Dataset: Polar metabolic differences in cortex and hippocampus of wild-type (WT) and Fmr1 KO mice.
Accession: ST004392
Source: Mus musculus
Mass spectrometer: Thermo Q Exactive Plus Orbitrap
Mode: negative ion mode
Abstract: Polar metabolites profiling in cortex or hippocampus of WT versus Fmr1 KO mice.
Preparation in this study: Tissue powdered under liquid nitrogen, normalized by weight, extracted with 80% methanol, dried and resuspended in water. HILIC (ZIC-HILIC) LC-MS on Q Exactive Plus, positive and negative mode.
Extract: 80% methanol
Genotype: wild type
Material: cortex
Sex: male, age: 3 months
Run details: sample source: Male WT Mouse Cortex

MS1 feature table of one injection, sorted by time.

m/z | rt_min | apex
128.034 | 3.78 | 1.6e5
110.999 | 3.78 | 7.0e4
200.093 | 3.78 | 4.1e4
116.024 | 3.78 | 3.4e4
133.991 | 3.81 | 2.6e5
101.944 | 3.81 | 3.6e4
121.028 | 3.83 | 2.6e5
191.082 | 3.83 | 1.7e5
129.091 | 3.83 | 1.7e5
604.787 | 3.83 | 3.5e4
102.000 | 3.83 | 3.3e4
170.996 | 3.86 | 2.0e5
447.045 | 3.86 | 6.7e4
177.022 | 3.86 | 5.3e4
134.062 | 3.88 | 6.9e4
604.537 | 3.89 | 4.8e4
614.788 | 3.89 | 3.1e4
88.039 | 3.90 | 2.4e5
121.040 | 3.90 | 2.2e5
134.041 | 3.90 | 1.4e5
187.108 | 3.90 | 9.9e4
722.688 | 3.90 | 3.8e4
134.056 | 3.90 | 3.7e4
708.012 | 3.90 | 3.2e4
91.029 | 3.93 | 1.6e5
134.035 | 3.93 | 1.1e5
134.071 | 3.93 | 3.9e4
115.075 | 3.95 | 2.3e5
204.066 | 3.95 | 6.2e4
504.222 | 3.95 | 6.2e4
183.067 | 3.95 | 4.8e4
220.146 | 3.95 | 4.7e4
592.282 | 3.95 | 4.4e4
199.133 | 3.95 | 3.1e4
133.995 | 3.98 | 6.8e4
215.103 | 3.98 | 4.6e4
252.088 | 3.98 | 4.4e4
136.053 | 3.98 | 4.3e4
404.034 | 3.98 | 3.5e4
212.094 | 3.98 | 3.5e4
344.038 | 3.98 | 3.0e4
304.063 | 4.00 | 9.4e4
212.002 | 4.00 | 8.5e4
571.143 | 4.00 | 5.1e4
436.195 | 4.00 | 3.8e4
526.019 | 4.00 | 3.7e4
155.070 | 4.00 | 3.7e4
615.040 | 4.00 | 3.6e4
593.125 | 4.00 | 3.3e4
303.070 | 4.00 | 3.2e4
193.036 | 4.00 | 3.1e4
604.035 | 4.01 | 1.1e5
90.008 | 4.02 | 2.3e5
134.041 | 4.02 | 2.1e5
134.057 | 4.02 | 5.7e4
709.688 | 4.02 | 4.7e4
201.077 | 4.02 | 3.9e4
578.266 | 4.02 | 3.8e4
89.013 | 4.02 | 3.5e4
302.066 | 4.03 | 2.4e5
448.041 | 4.03 | 2.1e5
92.024 | 4.05 | 2.1e5
543.178 | 4.05 | 1.5e5
159.067 | 4.05 | 1.3e5
122.035 | 4.05 | 1.3e5
150.066 | 4.05 | 1.2e5
81.044 | 4.05 | 1.1e5
304.045 | 4.05 | 8.9e4
189.077 | 4.05 | 8.1e4
175.062 | 4.05 | 7.7e4
535.192 | 4.05 | 7.4e4
99.019 | 4.05 | 6.2e4
556.172 | 4.05 | 5.6e4
190.073 | 4.05 | 5.1e4
184.062 | 4.05 | 4.2e4
146.035 | 4.05 | 4.0e4
96.008 | 4.05 | 3.6e4
162.078 | 4.05 | 3.3e4
326.056 | 4.05 | 3.1e4
121.040 | 4.07 | 2.6e5
148.051 | 4.07 | 1.6e5
329.085 | 4.07 | 9.7e4
138.066 | 4.07 | 6.5e4
175.115 | 4.07 | 6.3e4
149.046 | 4.07 | 5.4e4
95.024 | 4.07 | 5.3e4
366.015 | 4.07 | 5.0e4
96.055 | 4.07 | 4.9e4
108.055 | 4.07 | 4.6e4
111.055 | 4.07 | 4.4e4
636.164 | 4.07 | 4.1e4
114.018 | 4.07 | 4.0e4
116.024 | 4.07 | 3.9e4
174.078 | 4.07 | 3.3e4
267.146 | 4.07 | 3.2e4
555.169 | 4.10 | 2.3e5
637.161 | 4.10 | 1.6e5
603.784 | 4.10 | 1.0e5
188.092 | 4.10 | 8.1e4
808.271 | 4.10 | 5.6e4
486.204 | 4.10 | 5.4e4
805.382 | 4.10 | 5.0e4
325.108 | 4.10 | 4.3e4
708.012 | 4.10 | 3.7e4
477.178 | 4.10 | 9.1e4
312.095 | 4.12 | 9.1e4
577.151 | 4.12 | 7.2e4
258.146 | 4.12 | 6.8e4
139.006 | 4.12 | 5.7e4
350.072 | 4.12 | 5.3e4
310.116 | 4.12 | 5.0e4
364.107 | 4.12 | 4.3e4
455.133 | 4.12 | 4.1e4
121.028 | 4.14 | 2.7e5
134.051 | 4.14 | 2.2e5
91.029 | 4.14 | 1.9e5
493.186 | 4.14 | 1.5e5
267.093 | 4.14 | 7.3e4
164.046 | 4.14 | 3.7e4
332.061 | 4.14 | 3.4e4
309.113 | 4.17 | 2.9e5
217.119 | 4.17 | 2.2e5
134.041 | 4.17 | 1.5e5
222.077 | 4.17 | 7.8e4
134.096 | 4.17 | 6.2e4
156.028 | 4.17 | 5.2e4
135.055 | 4.17 | 4.4e4
449.042 | 4.17 | 3.9e4
292.086 | 4.17 | 3.5e4
485.201 | 4.17 | 2.3e5
604.286 | 4.17 | 7.0e4
507.183 | 4.17 | 4.1e4
225.088 | 4.19 | 6.7e4
492.190 | 4.19 | 4.4e4
314.136 | 4.19 | 3.6e4
134.035 | 4.22 | 1.7e5
328.064 | 4.22 | 8.1e4
134.055 | 4.22 | 6.7e4
133.995 | 4.22 | 4.4e4
344.146 | 4.22 | 3.8e4
103.039 | 4.24 | 1.5e5
238.108 | 4.24 | 5.9e4
237.089 | 4.24 | 4.0e4
717.694 | 4.24 | 3.3e4
134.041 | 4.26 | 1.0e5
223.075 | 4.26 | 4.7e4
237.055 | 4.27 | 4.9e4
105.045 | 4.29 | 2.0e5
189.033 | 4.29 | 7.0e4
204.033 | 4.29 | 6.4e4
158.046 | 4.29 | 5.4e4
155.045 | 4.29 | 3.5e4
239.105 | 4.29 | 3.4e4
243.099 | 4.29 | 3.3e4
188.056 | 4.31 | 4.5e4
93.016 | 4.31 | 3.9e4
208.028 | 4.34 | 5.1e4
146.081 | 4.36 | 1.4e5
395.205 | 4.36 | 4.9e4
321.081 | 4.36 | 4.3e4
438.218 | 4.36 | 3.4e4
322.077 | 4.38 | 1.5e5
400.055 | 4.38 | 6.2e4
165.018 | 4.38 | 4.6e4
445.200 | 4.39 | 3.6e4
83.024 | 4.41 | 2.7e5
121.040 | 4.41 | 2.6e5
90.008 | 4.41 | 2.4e5
120.056 | 4.41 | 2.2e5
115.075 | 4.41 | 2.2e5
121.051 | 4.41 | 2.0e5
131.035 | 4.41 | 1.9e5
91.029 | 4.41 | 1.9e5
130.040 | 4.41 | 1.8e5
171.067 | 4.41 | 1.8e5
157.051 | 4.41 | 1.8e5
118.040 | 4.41 | 1.8e5
134.035 | 4.41 | 1.6e5
133.051 | 4.41 | 1.4e5
107.043 | 4.41 | 1.1e5
186.078 | 4.41 | 1.1e5
147.067 | 4.41 | 1.1e5
240.085 | 4.41 | 9.9e4
144.056 | 4.41 | 9.1e4
110.035 | 4.41 | 7.8e4
220.107 | 4.41 | 6.5e4
213.078 | 4.41 | 5.8e4
119.060 | 4.41 | 5.4e4
133.040 | 4.41 | 5.2e4
99.019 | 4.41 | 5.1e4
146.035 | 4.41 | 4.9e4
173.046 | 4.41 | 4.8e4
202.073 | 4.41 | 4.6e4
161.045 | 4.41 | 4.6e4
137.060 | 4.41 | 4.2e4
165.077 | 4.41 | 4.0e4
122.966 | 4.41 | 3.7e4
188.939 | 4.41 | 3.7e4
204.088 | 4.41 | 3.6e4
164.046 | 4.41 | 3.3e4
